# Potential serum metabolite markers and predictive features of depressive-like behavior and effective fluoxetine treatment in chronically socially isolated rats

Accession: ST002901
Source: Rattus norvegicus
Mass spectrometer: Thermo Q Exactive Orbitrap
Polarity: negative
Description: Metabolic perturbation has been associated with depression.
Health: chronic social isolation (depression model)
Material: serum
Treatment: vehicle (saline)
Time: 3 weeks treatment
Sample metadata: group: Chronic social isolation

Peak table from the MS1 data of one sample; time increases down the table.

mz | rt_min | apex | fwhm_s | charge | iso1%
121.0057 | 16.79 | 1.1e4 | 86 | - | -
267.0722 | 16.79 | 8.2e3 | 50 | - | -
110.0010 | 16.79 | 8.1e3 | 40 | - | -
129.9769 | 16.85 | 1.3e5 | 13 | - | -
89.0474 | 16.85 | 6.3e4 | 66 | - | -
133.0518 | 16.85 | 1.8e4 | 66 | - | -
229.9373 | 16.85 | 9.2e3 | 56 | - | -
155.0604 | 16.85 | 7.6e3 | 17 | - | -
75.0089 | 16.90 | 4.3e5 | 56 | - | -
291.0284 | 16.90 | 3.6e5 | 17 | 1 | 9
213.0862 | 16.90 | 3.4e5 | 13 | 1 | 6
135.0311 | 16.90 | 2.6e5 | 26 | 1 | 5
274.1771 | 16.90 | 2.2e5 | 13 | - | -
391.1285 | 16.90 | 2.1e5 | 17 | - | -
153.1135 | 16.90 | 1.8e5 | 13 | - | -
332.0316 | 16.90 | 1.4e5 | 17 | - | -
293.1757 | 16.90 | 9.6e4 | 23 | 1 | 20
149.0465 | 16.90 | 7.2e4 | 23 | - | -
146.0965 | 16.90 | 5.6e4 | 10 | - | -
281.0729 | 16.90 | 5.3e4 | 17 | - | -
277.1403 | 16.90 | 5.1e4 | 17 | - | -
191.1045 | 16.90 | 4.7e4 | 10 | - | -
241.0864 | 16.90 | 4.4e4 | 13 | - | -
393.1287 | 16.90 | 2.4e4 | 13 | - | -
80.9752 | 16.90 | 2.3e4 | 302 | - | -
176.0572 | 16.90 | 2.1e4 | 23 | - | -
164.9484 | 16.90 | 1.8e4 | 17 | - | -
270.9707 | 16.90 | 1.8e4 | 17 | - | -
290.0312 | 16.90 | 1.8e4 | 13 | - | -
114.9354 | 16.90 | 1.2e4 | 63 | - | -
221.1551 | 16.90 | 1.1e4 | 23 | - | -
140.0113 | 16.90 | 9.8e3 | 69 | - | -
295.0238 | 16.90 | 9.3e3 | 13 | - | -
568.3618 | 16.90 | 8.9e3 | 86 | - | -
215.0103 | 16.90 | 8.4e3 | 285 | - | -
580.2788 | 16.90 | 7.7e3 | 93 | - | -
103.0047 | 16.90 | 7.6e3 | 33 | - | -
61.9882 | 16.96 | 4.8e5 | 53 | - | -
128.9343 | 16.96 | 3.7e5 | 245 | - | -
129.0570 | 16.96 | 3.1e5 | 80 | - | -
195.0516 | 16.96 | 2.1e5 | 23 | 1 | 6
172.9586 | 16.96 | 9.9e4 | 23 | - | -
102.9579 | 16.96 | 9.2e4 | 80 | - | -
280.9995 | 16.96 | 8.1e4 | 17 | - | -
198.0237 | 16.96 | 7.1e4 | 570 | - | -
221.0127 | 16.96 | 6.1e4 | 86 | - | -
133.0155 | 16.96 | 5.9e4 | 23 | - | -
230.0760 | 16.96 | 5.3e4 | 17 | - | -
89.0158 | 16.96 | 4.8e4 | 36 | - | -
248.9605 | 16.96 | 4.6e4 | 176 | - | -
154.9485 | 16.96 | 4.2e4 | 23 | - | -
459.1158 | 16.96 | 4.1e4 | 13 | - | -
218.9637 | 16.96 | 4.1e4 | 20 | - | -
381.0993 | 16.96 | 3.3e4 | 17 | - | -
286.0259 | 16.96 | 3.1e4 | 17 | - | -
203.0575 | 16.96 | 3.0e4 | 17 | - | -
159.0672 | 16.96 | 2.7e4 | 56 | - | -
104.9550 | 16.96 | 2.6e4 | 63 | - | -
282.9966 | 16.96 | 2.6e4 | 13 | - | -
257.1119 | 16.96 | 2.5e4 | 23 | - | -
247.1299 | 16.96 | 2.2e4 | 13 | - | -
349.0602 | 16.96 | 2.1e4 | 17 | - | -
155.0474 | 16.96 | 2.1e4 | 23 | - | -
359.0159 | 16.96 | 2.0e4 | 20 | - | -
289.0331 | 16.96 | 2.0e4 | 17 | - | -
144.0313 | 16.96 | 2.0e4 | 23 | - | -
112.9828 | 16.96 | 1.7e4 | 33 | - | -
217.1197 | 16.96 | 1.7e4 | 20 | - | -
527.1032 | 16.96 | 1.4e4 | 13 | - | -
238.9321 | 16.96 | 1.4e4 | 23 | - | -
196.9212 | 16.96 | 1.4e4 | 23 | - | -
272.9680 | 16.96 | 1.3e4 | 13 | - | -
236.1057 | 16.96 | 1.3e4 | 17 | - | -
239.0400 | 16.96 | 1.2e4 | 33 | - | -
118.9281 | 16.96 | 9.9e3 | 20 | - | -
186.9304 | 16.96 | 9.4e3 | 30 | - | -
88.9889 | 16.96 | 9.4e3 | 100 | - | -
165.0314 | 16.96 | 8.2e3 | 46 | - | -
308.0186 | 16.96 | 7.5e3 | 13 | - | -
375.1380 | 16.96 | 7.3e3 | 13 | - | -
129.0319 | 17.01 | 1.2e4 | 312 | - | -
166.0448 | 17.01 | 1.1e4 | 46 | - | -
87.0207 | 17.01 | 1.0e4 | 26 | - | -
427.0028 | 17.01 | 7.8e3 | 13 | - | -
75.0090 | 17.07 | 3.9e5 | 23 | - | -
157.0128 | 17.07 | 2.7e5 | 219 | - | -
185.0131 | 17.07 | 3.7e4 | 40 | - | -
213.9111 | 17.07 | 3.0e4 | 173 | - | -
229.9526 | 17.07 | 2.6e4 | 46 | - | -
171.9873 | 17.07 | 1.4e4 | 90 | - | -
335.0545 | 17.07 | 1.3e4 | 23 | - | -
208.9351 | 17.07 | 1.2e4 | 46 | - | -
265.1476 | 17.07 | 8.1e3 | 33 | - | -
172.9865 | 17.07 | 7.3e3 | 93 | - | -
239.1152 | 17.12 | 5.1e5 | 17 | 1 | 12
89.0022 | 17.12 | 5.7e4 | 13 | - | -
211.9140 | 17.12 | 3.9e4 | 163 | - | -
144.0465 | 17.12 | 3.7e4 | 922 | - | -
324.0922 | 17.12 | 3.0e4 | 17 | - | -
290.1722 | 17.12 | 2.7e4 | 13 | - | -
